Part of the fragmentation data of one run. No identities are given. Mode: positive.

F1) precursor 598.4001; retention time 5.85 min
- 85.0964,1
- 89.0558,3
- 117.0854,1
- 133.0843,4
- 155.0956,1
- 166.0891,1
- 177.1099,3
- 188.1008,1
- 199.1238,1
- 221.1382,1
- 232.1279,1
- 254.1444,1
- 472.2977,1
- 587.4072,1
- 587.9100,1
- 595.9241,2
- 596.4220,2
- 598.3975,100

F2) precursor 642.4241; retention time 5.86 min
- 89.0559,2
- 108.0822,3
- 117.0865,4
- 133.0807,1
- 137.1043,1
- 157.1212,1
- 166.0857,2
- 166.1288,1
- 175.1352,2
- 210.1159,3
- 233.1747,2
- 337.1051,1
- 609.4205,2
- 610.4216,1
- 639.4516,1
- 639.9447,3
- 640.4434,4
- 642.4234,100

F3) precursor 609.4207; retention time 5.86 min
- 89.0548,100
- 117.0891,26
- 133.0819,69
- 144.0783,22
- 166.0916,41
- 177.1032,23
- 188.1002,45
- 210.1134,48
- 232.1281,31
- 254.1380,20
- 276.1573,37
- 377.2164,22
- 483.2838,37
- 569.3250,23
- 606.3815,61
- 607.3895,36
- 607.8792,27
- 609.4143,32

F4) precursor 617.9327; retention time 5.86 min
- 133.0827,26
- 166.0891,21
- 267.9402,11
- 269.9314,13
- 287.9484,15
- 351.9563,13
- 393.9682,11
- 413.9851,14
- 415.9759,17
- 455.9866,15
- 457.9911,11
- 475.9929,15
- 477.9897,31
- 540.0052,100
- 558.0192,26
- 609.4146,16
- 615.4609,15
- 617.9349,29

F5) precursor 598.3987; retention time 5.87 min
- 89.0554,1
- 133.0835,2
- 166.0853,1
- 177.1108,2
- 188.1024,1
- 221.1389,1
- 587.4047,1
- 587.9112,1
- 595.9205,4
- 596.4204,2
- 598.3979,100

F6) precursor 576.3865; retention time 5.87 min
- 89.0551,3
- 133.0831,3
- 155.0958,1
- 166.0854,1
- 177.1109,3
- 199.1251,1
- 221.1361,1
- 243.1518,1
- 254.1415,1
- 281.2492,1
- 565.3971,1
- 565.8935,1
- 573.4088,1
- 573.9109,1
- 574.4080,1
- 576.3849,100

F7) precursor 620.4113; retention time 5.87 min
- 245.9368,4
- 248.9181,4
- 274.9297,4
- 287.9494,5
- 289.9435,6
- 290.9271,4
- 331.9523,4
- 393.9677,8
- 413.9771,6
- 455.9834,7
- 475.9937,8
- 477.9926,12
- 540.0064,39
- 541.0112,5
- 558.0175,14
- 617.4753,5
- 618.4519,4
- 620.4113,100

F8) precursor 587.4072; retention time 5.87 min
- 85.0961,26
- 89.0555,55
- 133.0836,100
- 144.0737,19
- 155.1006,28
- 166.0870,39
- 177.1130,55
- 188.0994,58
- 210.1094,23
- 231.1146,19
- 377.2120,28
- 461.2648,24
- 558.0140,35
- 584.3699,76
- 584.8765,21
- 585.4251,35
- 585.4667,22
- 587.4009,39

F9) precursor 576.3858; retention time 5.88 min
- 89.0546,1
- 133.0823,3
- 166.0870,1
- 177.1102,2
- 188.1018,1
- 210.1169,1
- 221.1392,1
- 254.1424,1
- 439.2541,1
- 565.3942,1
- 565.8951,1
- 573.9075,2
- 574.4075,2
- 576.3849,100

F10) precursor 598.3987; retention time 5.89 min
- 89.0559,3
- 133.0824,3
- 144.0749,3
- 151.0956,1
- 221.1347,1
- 254.1411,2
- 310.3267,1
- 423.3615,1
- 439.2473,1
- 439.7600,2
- 554.3760,2
- 565.3991,2
- 569.3120,2
- 588.4136,1
- 595.4254,1
- 595.9264,3
- 596.4202,4
- 598.3973,100

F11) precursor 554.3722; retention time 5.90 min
- 89.0545,2
- 102.0624,1
- 133.0831,2
- 144.0746,1
- 155.0978,1
- 166.0894,1
- 177.1109,2
- 188.0997,1
- 221.1375,1
- 417.2385,1
- 543.3800,1
- 543.8871,1
- 550.6295,1
- 551.6336,4
- 551.8904,1
- 552.3900,1
- 552.6359,2
- 554.3720,100

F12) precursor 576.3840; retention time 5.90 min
- 89.0574,2
- 133.0832,2
- 144.0748,2
- 166.0848,2
- 177.1100,2
- 210.1148,2
- 221.1380,1
- 232.1316,1
- 265.2527,1
- 299.2543,2
- 337.1057,2
- 377.2158,1
- 417.2482,1
- 543.3840,3
- 573.4138,1
- 573.9055,3
- 574.4186,2
- 576.3846,100

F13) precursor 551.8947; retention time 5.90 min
- 89.0525,37
- 109.0967,20
- 133.0817,100
- 166.0906,28
- 177.1155,36
- 188.1034,53
- 189.1144,21
- 199.1182,22
- 221.1340,21
- 277.2224,41
- 295.2260,40
- 298.1651,52
- 358.2706,35
- 373.7130,19
- 417.2382,36
- 543.3800,95
- 543.8848,35
- 551.8974,56

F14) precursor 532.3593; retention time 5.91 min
- 89.0544,2
- 117.0870,1
- 133.0825,2
- 155.0962,1
- 166.0874,1
- 177.1112,2
- 188.0999,1
- 199.1235,1
- 221.1390,1
- 395.2218,1
- 521.3712,1
- 521.8707,2
- 529.8839,1
- 532.3588,100

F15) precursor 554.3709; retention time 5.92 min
- 85.0940,1
- 89.0552,2
- 161.1275,1
- 165.1249,2
- 188.0993,1
- 210.1143,1
- 221.1363,1
- 239.2327,3
- 277.2126,2
- 295.2241,3
- 543.3906,2
- 543.8922,2
- 544.3919,2
- 550.6281,4
- 551.6317,22
- 552.3842,1
- 552.6404,5
- 554.3719,100

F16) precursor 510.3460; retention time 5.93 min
- 89.0545,2
- 124.0776,1
- 133.0818,2
- 144.0708,1
- 177.1109,2
- 221.1378,1
- 373.2097,1
- 373.7182,1
- 427.3390,2
- 428.3413,1
- 499.8503,1
- 510.3456,100

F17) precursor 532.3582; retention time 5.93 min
- 89.0559,2
- 133.0816,3
- 166.0854,2
- 188.0993,2
- 204.1526,1
- 214.1151,1
- 362.1990,1
- 417.2505,3
- 426.2677,1
- 473.3303,2
- 489.8181,1
- 506.8184,1
- 521.8799,1
- 525.2744,1
- 529.2654,2
- 529.8878,2
- 530.3794,2
- 532.3588,100

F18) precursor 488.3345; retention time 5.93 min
- 80.0497,1
- 89.0557,3
- 124.0786,1
- 131.0684,1
- 133.0828,6
- 146.0928,1
- 151.0918,1
- 155.0946,1
- 168.1051,1
- 177.1124,3
- 199.1263,1
- 210.1205,1
- 221.1366,2
- 243.1525,1
- 377.2176,1
- 411.3590,1
- 486.5805,1
- 488.3335,100

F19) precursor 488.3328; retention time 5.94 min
- 85.0958,1
- 89.0552,1
- 113.1288,1
- 124.0770,1
- 133.0826,5
- 144.0708,1
- 155.0950,1
- 166.0839,1
- 173.0856,1
- 177.1098,3
- 195.1225,1
- 221.1364,1
- 254.1398,1
- 362.2159,1
- 439.8320,1
- 477.3464,1
- 481.2617,1
- 488.3319,100

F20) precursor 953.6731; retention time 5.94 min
- 949.7228,2
- 950.7471,1
- 953.6739,100

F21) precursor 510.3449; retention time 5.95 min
- 89.0552,2
- 127.0718,1
- 133.0826,3
- 151.1134,2
- 210.1166,1
- 315.2982,1
- 373.2018,2
- 381.7946,1
- 421.8423,1
- 427.3447,9
- 428.3296,2
- 429.1270,1
- 429.3392,1
- 476.3317,1
- 489.3545,1
- 499.3602,1
- 507.3290,1
- 510.3459,100

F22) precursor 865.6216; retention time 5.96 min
- 861.6738,1
- 865.6223,100

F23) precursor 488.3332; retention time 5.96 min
- 80.0497,1
- 159.0926,1
- 177.1095,1
- 190.8998,1
- 195.1244,1
- 213.1171,1
- 221.1433,1
- 243.1190,1
- 254.1450,1
- 292.2255,1
- 351.7091,1
- 406.3580,1
- 438.7908,2
- 472.3079,1
- 474.2324,1
- 477.3292,1
- 486.3362,1
- 488.3319,100

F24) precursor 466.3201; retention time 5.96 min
- 85.0791,2
- 89.0588,3
- 102.0633,4
- 106.0710,2
- 113.1285,2
- 133.0812,4
- 134.0818,2
- 177.1102,4
- 212.1258,2
- 232.1326,2
- 243.1578,2
- 340.2050,3
- 341.2155,2
- 409.1914,2
- 445.3862,2
- 446.3958,2
- 463.8107,2
- 466.3193,100

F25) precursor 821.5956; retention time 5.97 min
- 817.6371,1
- 821.5950,100

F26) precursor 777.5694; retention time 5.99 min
- 773.6091,1
- 777.5699,100

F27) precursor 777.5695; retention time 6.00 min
- 773.6187,1
- 777.5698,100

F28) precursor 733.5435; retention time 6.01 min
- 733.5437,100

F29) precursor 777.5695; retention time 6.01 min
- 773.6132,1
- 777.5689,100

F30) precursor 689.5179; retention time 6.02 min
- 689.5176,100

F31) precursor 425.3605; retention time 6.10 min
- 393.3522,1
- 411.3588,1
- 425.3605,100

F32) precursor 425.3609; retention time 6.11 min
- 411.3599,1
- 425.3603,100

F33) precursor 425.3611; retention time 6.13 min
- 411.3615,1
- 425.3611,100

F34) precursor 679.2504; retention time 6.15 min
- 117.0884,4
- 228.8157,5
- 261.1065,3
- 273.1887,4
- 286.8582,3
- 337.1044,66
- 338.1099,18
- 339.1088,3
- 365.1358,100
- 366.1416,24
- 367.1385,10
- 496.3181,3
- 515.3491,3
- 554.3666,4
- 637.4229,3
- 676.7731,3
- 677.1129,4
- 677.4821,9

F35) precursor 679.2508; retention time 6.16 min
- 157.1179,2
- 248.1820,2
- 305.8707,2
- 325.2177,3
- 337.1036,45
- 338.1072,6
- 353.3191,2
- 365.1370,100
- 366.1371,24
- 367.1364,3
- 467.3112,2
- 467.3344,2
- 496.8316,2
- 603.4548,2
- 675.6191,2
- 676.4484,2
- 677.1266,3
- 677.4941,5

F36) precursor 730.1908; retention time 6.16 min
- 99.0766,40
- 108.0828,36
- 117.0869,100
- 137.1051,89
- 157.1168,24
- 166.1237,72
- 175.1303,58
- 195.8025,21
- 215.1467,32
- 233.1753,89
- 235.1598,32
- 291.2185,45
- 389.2621,24
- 505.3324,41
- 563.3691,21
- 679.4499,33
- 727.5690,48
- 728.5519,30

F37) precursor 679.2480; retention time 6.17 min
- 165.0879,2
- 186.1233,3
- 227.8161,2
- 261.1102,2
- 286.8567,5
- 337.1028,40
- 338.1074,11
- 351.2278,2
- 365.1353,100
- 366.1373,20
- 367.1531,2
- 408.2628,4
- 438.2915,3
- 505.3427,3
- 603.4709,3
- 677.1150,4
- 677.4591,7
- 677.5090,4

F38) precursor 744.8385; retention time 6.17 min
- 99.0760,6
- 115.0710,9
- 157.1233,8
- 159.1387,7
- 175.1305,11
- 233.1778,11
- 273.1899,5
- 337.1019,6
- 438.2858,9
- 525.3520,5
- 545.3526,7
- 679.4622,9
- 741.5717,12
- 742.4999,11
- 742.5968,11
- 742.9959,10
- 743.1849,12
- 744.8472,100

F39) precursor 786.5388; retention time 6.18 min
- 99.0765,3
- 117.0888,5
- 272.1869,3
- 337.1050,5
- 365.1376,14
- 366.1355,6
- 428.2890,3
- 489.1375,4
- 617.4757,3
- 783.5364,10
- 783.5918,18
- 783.8751,14
- 784.0712,3
- 784.2003,10
- 784.5338,4
- 784.6083,9
- 784.8864,4
- 786.5367,100

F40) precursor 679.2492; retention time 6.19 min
- 81.0236,3
- 117.0863,4
- 157.0999,3
- 186.1186,5
- 228.8129,3
- 302.7136,4
- 337.1036,60
- 338.1093,11
- 345.2425,3
- 365.1360,100
- 366.1400,38
- 367.1398,6
- 447.3013,5
- 563.3873,3
- 603.4546,4
- 677.1186,3
- 677.4504,8
- 677.4875,6

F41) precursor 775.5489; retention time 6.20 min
- 101.0915,35
- 117.0863,56
- 157.1012,43
- 157.1196,36
- 175.1320,50
- 186.1222,100
- 215.1442,57
- 233.1756,47
- 235.1608,29
- 243.1580,38
- 244.1664,93
- 273.1866,63
- 302.2067,36
- 302.7130,34
- 337.1042,42
- 447.2910,37
- 505.3357,35
- 563.3793,49

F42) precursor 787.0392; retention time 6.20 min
- 157.1164,3
- 241.2272,2
- 365.1373,5
- 389.2477,3
- 536.5163,2
- 563.3763,3
- 748.7829,2
- 783.4540,2
- 783.5915,14
- 783.8724,9
- 784.0613,4
- 784.2039,5
- 784.5195,4
- 784.5977,7
- 784.8695,3
- 785.0291,3
- 785.5321,12
- 787.0411,100

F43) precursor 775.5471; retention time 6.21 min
- 99.0757,59
- 101.0920,34
- 117.0874,65
- 157.1010,39
- 175.1321,41
- 185.1131,78
- 186.1234,99
- 215.1427,64
- 233.1730,34
- 244.1660,100
- 272.1770,37
- 273.1872,86
- 302.2111,55
- 389.2564,39
- 447.2876,36
- 505.3371,33
- 563.3748,37
- 679.4503,30

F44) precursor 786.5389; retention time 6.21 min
- 215.1467,2
- 244.1678,1
- 273.1860,1
- 286.8535,1
- 337.1076,2
- 360.2469,2
- 365.1355,8
- 505.3359,2
- 747.3895,1
- 783.5232,4
- 783.5893,4
- 783.6131,4
- 783.8833,2
- 784.0580,3
- 784.5762,6
- 784.7153,2
- 784.8922,2
- 786.5388,100

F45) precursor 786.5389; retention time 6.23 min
- 117.0911,2
- 157.1172,2
- 184.0731,1
- 217.1044,1
- 264.1859,2
- 365.1273,3
- 366.1373,1
- 621.4207,2
- 776.0507,1
- 782.5359,1
- 782.5912,2
- 783.0435,2
- 783.5956,8
- 783.8719,5
- 784.0704,5
- 784.2128,2
- 784.5577,5
- 786.5370,100

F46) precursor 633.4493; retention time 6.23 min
- 101.0939,9
- 108.0840,10
- 129.1038,10
- 139.0753,8
- 151.1139,9
- 165.0938,10
- 167.1009,8
- 211.0956,29
- 261.1322,9
- 337.1083,10
- 393.1969,10
- 487.3326,8
- 587.3067,8
- 598.8146,8
- 630.4516,12
- 631.4840,16
- 631.6384,8
- 633.4467,100

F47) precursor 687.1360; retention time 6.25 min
- 117.0839,7
- 159.1394,7
- 175.1307,13
- 193.7722,11
- 215.1424,9
- 233.1738,10
- 273.1849,12
- 283.2694,9
- 337.1002,7
- 355.9854,6
- 365.1369,6
- 380.2433,9
- 410.2802,7
- 486.5868,6
- 670.7112,7
- 684.4984,8
- 685.4536,20
- 687.1359,100

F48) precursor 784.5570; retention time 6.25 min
- 115.0734,44
- 175.1286,55
- 195.1495,40
- 215.1469,100
- 216.1541,40
- 224.1761,48
- 331.1811,33
- 360.2559,43
- 365.1344,36
- 366.1374,39
- 367.2704,33
- 441.7587,37
- 445.2269,65
- 679.4623,43
- 781.1947,39
- 781.5515,53
- 781.5990,59
- 782.5671,48

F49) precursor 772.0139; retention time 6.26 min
- 87.0383,21
- 99.0755,27
- 117.0864,20
- 166.1246,36
- 175.1317,37
- 186.1242,50
- 233.1724,45
- 273.1845,24
- 337.1012,21
- 447.2971,43
- 505.3396,24
- 563.3803,25
- 621.4117,26
- 737.5010,21
- 769.5425,29
- 769.5901,20
- 769.6748,56
- 772.0181,100

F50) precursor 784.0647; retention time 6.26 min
- 117.0889,37
- 175.1269,33
- 365.1349,22
- 389.2560,24
- 469.2845,22
- 617.4597,30
- 621.4189,33
- 647.8214,31
- 658.4329,23
- 679.4637,27
- 780.5224,26
- 781.1870,50
- 781.5401,43
- 781.5861,50
- 781.6236,37
- 782.4794,22
- 782.5397,31
- 784.0641,100

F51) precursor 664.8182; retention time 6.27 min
- 87.0366,11
- 99.0780,32
- 101.0906,16
- 108.0811,37
- 115.0690,19
- 117.0871,100
- 118.0878,8
- 137.1037,40
- 166.1260,21
- 175.1314,84
- 195.1475,16
- 204.1508,11
- 233.1733,53
- 291.2130,23
- 425.3154,14
- 483.3539,15
- 607.3855,17
- 662.4697,10

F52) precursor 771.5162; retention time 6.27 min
- 101.0902,20
- 117.0858,48
- 157.1080,25
- 175.1275,27
- 186.1249,25
- 215.1429,42
- 233.1744,29
- 273.1839,24
- 331.2252,18
- 337.1058,35
- 447.3034,29
- 563.3779,23
- 679.4574,21
- 769.5447,18
- 769.5904,29
- 769.6747,39
- 769.7171,28
- 771.5154,100

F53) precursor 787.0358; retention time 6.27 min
- 87.0358,6
- 117.0924,5
- 186.1249,6
- 331.2038,5
- 337.0984,5
- 389.2688,5
- 447.3248,5
- 505.3510,5
- 737.3281,5
- 737.5238,8
- 783.1595,5
- 783.5733,16
- 783.6945,5
- 783.8726,13
- 784.0579,12
- 784.5682,15
- 785.5317,31
- 787.0429,100

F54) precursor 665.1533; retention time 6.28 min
- 87.0407,28
- 99.0764,18
- 101.0904,17
- 108.0815,56
- 115.0707,24
- 117.0873,100
- 118.0885,13
- 137.1050,42
- 166.1269,36
- 175.1308,99
- 195.1485,18
- 233.1758,26
- 291.2183,21
- 483.3510,20
- 551.3303,26
- 607.3812,14
- 663.4562,46
- 663.5422,20

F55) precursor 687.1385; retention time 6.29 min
- 117.0875,9
- 157.1228,9
- 166.1269,6
- 175.1295,15
- 186.1270,8
- 215.1609,6
- 283.2749,7
- 291.2098,8
- 337.1059,8
- 342.2216,8
- 409.2682,9
- 467.3177,8
- 579.3088,7
- 683.5151,8
- 684.4947,9
- 685.4253,21
- 685.5016,8
- 687.1378,100

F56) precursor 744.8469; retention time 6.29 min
- 101.0924,11
- 108.0811,9
- 115.0726,7
- 117.0871,15
- 157.1177,9
- 175.1346,12
- 186.1233,9
- 233.1750,14
- 273.1915,12
- 496.3187,11
- 525.3487,8
- 686.8043,13
- 687.4603,9
- 737.5189,13
- 741.5809,56
- 742.5790,28
- 743.2004,14
- 744.8448,100

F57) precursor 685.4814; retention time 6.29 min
- 87.0410,42
- 117.0864,80
- 137.1090,39
- 186.1288,40
- 193.7787,49
- 204.1574,35
- 234.1753,43
- 244.1722,76
- 265.1811,37
- 273.1926,60
- 337.1058,48
- 337.2162,39
- 380.2439,100
- 408.3042,36
- 414.2393,44
- 439.2986,44
- 559.3479,35
- 683.4439,36

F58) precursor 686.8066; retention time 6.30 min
- 99.0747,3
- 108.0810,3
- 115.0691,6
- 117.0875,6
- 206.1345,3
- 209.0331,3
- 233.1705,3
- 291.2167,5
- 323.9066,3
- 337.0991,4
- 350.2275,4
- 628.8099,3
- 649.2357,3
- 682.2596,3
- 683.5360,3
- 684.5382,4
- 685.1461,6
- 686.8019,100

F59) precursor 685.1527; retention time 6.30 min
- 101.0903,39
- 108.0785,43
- 117.0873,75
- 175.1327,100
- 215.1500,44
- 325.2216,42
- 328.1887,68
- 337.1030,52
- 351.2158,72
- 357.2032,41
- 364.2526,42
- 365.1368,42
- 366.1394,51
- 367.1400,65
- 368.1416,51
- 467.3123,83
- 467.8159,49
- 683.5101,79

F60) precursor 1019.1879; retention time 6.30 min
- 99.0771,31
- 117.0876,53
- 244.1719,39
- 259.1124,31
- 293.1975,35
- 337.1170,32
- 365.1499,58
- 510.9098,36
- 677.6810,64
- 738.5034,32
- 847.3061,58
- 933.7936,31
- 940.4490,42
- 1015.6689,55
- 1016.1912,81
- 1016.7392,47
- 1017.2247,100
- 1017.3087,49

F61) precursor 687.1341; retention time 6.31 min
- 108.0837,7
- 117.0884,8
- 166.1268,6
- 175.1270,11
- 233.1713,4
- 244.1659,10
- 285.8482,5
- 302.2005,7
- 316.8717,5
- 331.2369,5
- 409.2779,4
- 409.7979,6
- 495.7984,4
- 505.3104,5
- 683.5045,4
- 683.5513,5
- 685.4343,62
- 687.1303,100

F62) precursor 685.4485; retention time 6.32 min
- 99.0749,40
- 108.0843,45
- 117.0872,100
- 210.0627,35
- 213.1216,54
- 215.1422,37
- 233.1757,57
- 248.1597,67
- 337.1042,36
- 338.1113,34
- 364.9087,34
- 372.2315,34
- 386.2196,41
- 435.2490,34
- 495.3289,36
- 623.2205,36
- 632.9255,40
- 683.5160,88

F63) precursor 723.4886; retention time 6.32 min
- 99.0756,23
- 108.0820,38
- 115.0707,17
- 117.0873,100
- 137.1030,34
- 157.1199,15
- 166.1264,23
- 175.1319,57
- 176.1322,19
- 233.1765,25
- 291.2182,30
- 495.2685,22
- 551.3299,37
- 607.3912,41
- 663.4510,85
- 664.4551,35
- 665.4570,19
- 685.4351,30

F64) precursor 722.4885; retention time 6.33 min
- 99.0761,28
- 101.0943,12
- 115.0699,17
- 117.0876,43
- 137.1063,19
- 166.1245,15
- 175.1296,27
- 233.1751,21
- 291.2187,14
- 495.2670,27
- 551.3316,25
- 552.3314,21
- 607.3919,36
- 608.3943,13
- 663.4534,100
- 664.4595,66
- 665.4551,17
- 685.4374,26

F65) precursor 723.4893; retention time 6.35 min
- 108.0803,10
- 117.0872,11
- 137.1039,5
- 175.1319,10
- 233.1745,4
- 291.2198,5
- 439.2061,10
- 495.2704,24
- 496.2734,13
- 551.3287,28
- 552.3301,20
- 607.3891,53
- 608.3980,17
- 663.4526,100
- 664.4603,48
- 665.4589,11
- 685.4354,26
- 686.4396,10

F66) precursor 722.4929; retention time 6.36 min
- 87.0395,5
- 115.0710,7
- 117.0881,11
- 166.1251,5
- 175.1315,14
- 233.1736,6
- 439.2032,5
- 495.2679,17
- 496.2696,5
- 551.3277,23
- 552.3266,7
- 607.3909,39
- 608.3964,16
- 663.4538,100
- 664.4580,45
- 665.4634,11
- 685.4351,26
- 686.4317,6

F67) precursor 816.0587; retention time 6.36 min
- 175.1302,2
- 233.1716,2
- 244.1640,2
- 313.1995,3
- 337.1078,2
- 409.2598,2
- 447.2847,2
- 554.3767,4
- 571.3674,2
- 653.3388,2
- 744.1993,2
- 813.0864,2
- 813.5405,3
- 813.5989,3
- 813.6728,2
- 814.0817,2
- 814.5573,15
- 816.0601,100

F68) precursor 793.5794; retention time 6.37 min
- 87.0388,18
- 108.0806,32
- 115.0724,34
- 117.0869,47
- 137.1036,31
- 157.1165,28
- 166.1243,29
- 173.1165,18
- 175.1310,66
- 195.1435,21
- 224.1685,15
- 233.1743,100
- 234.1786,17
- 262.1957,57
- 291.2146,22
- 349.2595,18
- 407.2999,15
- 425.3176,17

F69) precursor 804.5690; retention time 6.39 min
- 115.0723,36
- 117.0868,32
- 157.1029,36
- 157.1214,31
- 175.1285,60
- 186.1248,76
- 215.1445,84
- 244.1654,47
- 273.1830,58
- 302.2068,41
- 389.2530,53
- 447.2945,40
- 505.3319,38
- 563.3745,60
- 621.4188,49
- 679.4573,38
- 800.5381,41
- 801.0357,100

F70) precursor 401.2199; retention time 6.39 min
- 115.9600,12
- 123.0755,5
- 163.0569,7
- 163.0719,11
- 299.1674,7
- 325.9893,6
- 347.9940,8
- 352.6805,100
- 353.1830,28
- 353.6794,26
- 354.1778,22
- 354.6907,10
- 373.1908,7
- 373.9797,6
- 387.0108,6
- 390.2060,6
- 399.2635,7
- 399.3054,38

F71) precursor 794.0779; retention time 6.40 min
- 87.0390,13
- 99.0771,25
- 101.0903,19
- 108.0828,37
- 115.0710,43
- 117.0868,59
- 137.1048,28
- 157.1185,26
- 159.1331,14
- 166.1264,28
- 175.1315,90
- 204.1534,48
- 233.1746,100
- 262.1953,55
- 291.2163,54
- 291.7161,15
- 320.2369,13
- 425.3160,17

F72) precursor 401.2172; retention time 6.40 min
- 98.9712,11
- 117.9575,14
- 149.9699,8
- 192.1415,10
- 253.1089,8
- 261.1157,8
- 352.6803,100
- 353.1775,12
- 353.6810,52
- 354.1722,16
- 360.1892,9
- 367.9953,8
- 377.9997,13
- 389.7156,13
- 390.2112,8
- 390.7153,11
- 396.9471,8
- 399.3139,37

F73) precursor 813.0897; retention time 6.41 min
- 101.0913,34
- 117.0880,100
- 149.0803,52
- 175.1364,62
- 186.1233,33
- 217.1823,42
- 273.1876,37
- 302.1999,43
- 563.3530,37
- 582.0173,37
- 621.4148,35
- 652.5831,48
- 663.4625,39
- 679.4554,34
- 736.3908,35
- 778.6697,35
- 806.8629,38
- 810.6262,53

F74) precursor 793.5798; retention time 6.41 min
- 99.0777,17
- 101.0906,25
- 108.0787,13
- 115.0733,14
- 117.0870,51
- 137.1028,41
- 157.1200,24
- 159.1384,20
- 166.1262,41
- 175.1315,73
- 195.1451,13
- 204.1531,39
- 233.1731,100
- 262.1954,33
- 291.2156,37
- 320.2370,23
- 349.2589,16
- 367.2711,14

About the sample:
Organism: Homo sapiens
Instrument: maXis
Study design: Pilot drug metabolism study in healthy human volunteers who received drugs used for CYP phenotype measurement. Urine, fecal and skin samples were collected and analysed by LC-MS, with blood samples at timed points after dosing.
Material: skin
Clinical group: healthy
Data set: DrugMetabolism
Tags: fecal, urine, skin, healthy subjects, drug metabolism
